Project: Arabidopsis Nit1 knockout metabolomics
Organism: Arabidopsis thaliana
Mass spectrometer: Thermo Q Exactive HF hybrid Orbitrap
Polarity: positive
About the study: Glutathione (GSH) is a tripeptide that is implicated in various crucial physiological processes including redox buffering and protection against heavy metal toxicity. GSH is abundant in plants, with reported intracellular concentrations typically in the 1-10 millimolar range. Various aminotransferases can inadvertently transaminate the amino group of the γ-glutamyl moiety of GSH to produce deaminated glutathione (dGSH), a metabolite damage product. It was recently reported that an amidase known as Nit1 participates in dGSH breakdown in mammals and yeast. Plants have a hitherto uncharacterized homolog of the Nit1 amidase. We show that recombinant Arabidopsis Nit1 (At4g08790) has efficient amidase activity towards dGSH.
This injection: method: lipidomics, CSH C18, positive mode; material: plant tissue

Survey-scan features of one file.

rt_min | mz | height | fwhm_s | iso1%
3.25 | 786.5285 | 5.7e5 | 4 | 50
3.25 | 812.5448 | 4.2e6 | 5 | -
3.25 | 1071.5693 | 1.8e6 | 2 | 189
3.25 | 842.5632 | 6.7e5 | 2 | -
3.25 | 847.5194 | 6.6e5 | 2 | -
3.26 | 829.5086 | 5.3e6 | 3 | 47
3.26 | 813.5131 | 4.5e6 | 4 | 56
3.26 | 848.5812 | 3.2e6 | 6 | 53
3.26 | 611.4677 | 3.2e6 | 2 | 43
3.26 | 489.3135 | 3.1e6 | 2 | -
3.26 | 808.5572 | 3.0e6 | 3 | 41
3.26 | 567.4207 | 2.5e6 | 2 | 40
3.26 | 810.5285 | 2.0e6 | 3 | 42
3.26 | 773.5200 | 1.6e6 | 3 | 45
3.26 | 506.3391 | 1.2e6 | 1 | -
3.26 | 365.3241 | 1.1e6 | 2 | -
3.26 | 604.4356 | 1.1e6 | 2 | -
3.26 | 821.5533 | 1.0e6 | 7 | -
3.26 | 770.4970 | 8.1e5 | 3 | 54
3.26 | 298.3108 | 7.6e5 | 2 | -
3.26 | 413.3417 | 6.0e5 | 2 | -
3.26 | 801.5777 | 5.7e5 | 3 | -
3.26 | 792.5173 | 5.6e5 | 3 | -
3.26 | 752.4876 | 5.3e5 | 3 | -
3.27 | 397.2718 | 4.4e6 | 2 | 23
3.27 | 780.5258 | 3.9e6 | 3 | 51
3.27 | 267.2686 | 3.4e6 | 2 | 19
3.27 | 682.4665 | 1.7e6 | 2 | -
3.27 | 140.0684 | 1.0e6 | 3 | -
3.27 | 285.2792 | 8.1e5 | 2 | -
3.27 | 557.9454 | 8.1e5 | 2 | -
3.28 | 806.5337 | 4.1e6 | 3 | 55
3.28 | 589.4108 | 3.8e6 | 2 | 31
3.28 | 629.4031 | 3.0e6 | 2 | 34
3.28 | 623.4080 | 1.5e6 | 3 | 53
3.28 | 776.5092 | 1.4e6 | 2 | 36
3.28 | 772.5122 | 7.3e5 | 2 | -
3.28 | 412.7760 | 6.8e5 | 4 | -
3.29 | 736.4929 | 3.0e6 | 2 | 40
3.29 | 856.5719 | 1.8e6 | 4 | 59
3.29 | 787.4960 | 1.6e6 | 2 | -
3.29 | 790.5600 | 1.6e6 | 2 | 50
3.29 | 798.5669 | 1.2e6 | 2 | 49
3.29 | 420.2903 | 1.0e6 | 2 | -
3.29 | 549.3197 | 6.9e5 | 6 | 43
3.29 | 810.4897 | 6.5e5 | 1 | -
3.29 | 420.7736 | 5.6e5 | 4 | 54
3.30 | 811.4980 | 4.2e6 | 2 | 51
3.30 | 567.4208 | 3.1e6 | 2 | 41
3.30 | 758.4741 | 8.2e5 | 2 | 71
3.30 | 449.2859 | 7.5e5 | 2 | -
3.30 | 336.3265 | 1.4e6 | 2 | -
3.30 | 262.2532 | 7.3e5 | 2 | -
3.30 | 568.3812 | 4.8e5 | 2 | 48
3.31 | 817.4726 | 3.6e6 | 2 | 53
3.31 | 214.0804 | 1.2e6 | 14 | -
3.33 | 441.7969 | 1.0e6 | 3 | 56
3.34 | 628.1958 | 2.7e6 | 2 | 57
3.34 | 815.5283 | 7.3e5 | 3 | 43
3.34 | 436.4001 | 6.2e5 | 2 | -
3.34 | 882.5872 | 1.6e6 | 3 | 58
3.34 | 730.4668 | 1.6e6 | 2 | 38
3.34 | 788.5447 | 1.4e6 | 2 | 46
3.34 | 826.5239 | 8.6e5 | 2 | 48
3.35 | 301.1415 | 4.4e6 | 7 | 18
3.35 | 413.3421 | 1.1e6 | 2 | 35
3.35 | 325.2209 | 8.0e5 | 8 | -
3.35 | 392.3740 | 7.3e5 | 2 | -
3.36 | 479.3529 | 1.4e6 | 2 | 34
3.36 | 648.3906 | 1.1e6 | 2 | 44
3.36 | 312.3266 | 1.1e6 | 2 | 21
3.36 | 1007.5571 | 8.6e5 | 3 | 57
3.36 | 519.3457 | 5.1e5 | 2 | -
3.36 | 1002.6011 | 5.0e5 | 3 | 59
3.37 | 401.3420 | 8.5e5 | 3 | 23
3.37 | 348.3479 | 6.0e5 | 2 | -
3.38 | 427.7993 | 8.6e5 | 3 | 50
3.38 | 420.7736 | 6.3e5 | 3 | 55
3.39 | 324.2175 | 3.7e6 | 8 | -
3.40 | 854.5923 | 3.5e6 | 3 | 60
3.40 | 798.5647 | 2.0e6 | 4 | 45
3.40 | 840.5404 | 1.8e6 | 3 | 49
3.40 | 765.4564 | 1.1e6 | 3 | 45
3.40 | 876.5740 | 7.3e5 | 2 | 43
3.40 | 814.5609 | 2.1e6 | 3 | 44
3.40 | 584.4216 | 6.1e5 | 3 | -
3.41 | 846.5142 | 8.8e5 | 2 | 46
3.41 | 569.4579 | 7.1e5 | 2 | -
3.41 | 583.4159 | 7.0e5 | 4 | -
3.41 | 776.5086 | 6.1e5 | 2 | 53
3.42 | 830.5099 | 1.5e6 | 2 | 59
3.42 | 851.4702 | 6.3e5 | 2 | 45
3.42 | 924.5952 | 5.3e5 | 3 | 44
3.42 | 835.4653 | 4.8e5 | 2 | -
3.43 | 205.0863 | 4.9e6 | 60 | -
3.43 | 772.5499 | 3.1e6 | 5 | 49
3.43 | 442.8048 | 1.2e6 | 4 | 49
3.43 | 434.8068 | 1.1e6 | 3 | 41
3.43 | 678.4944 | 8.4e5 | 3 | -
3.43 | 412.2881 | 6.6e5 | 7 | -
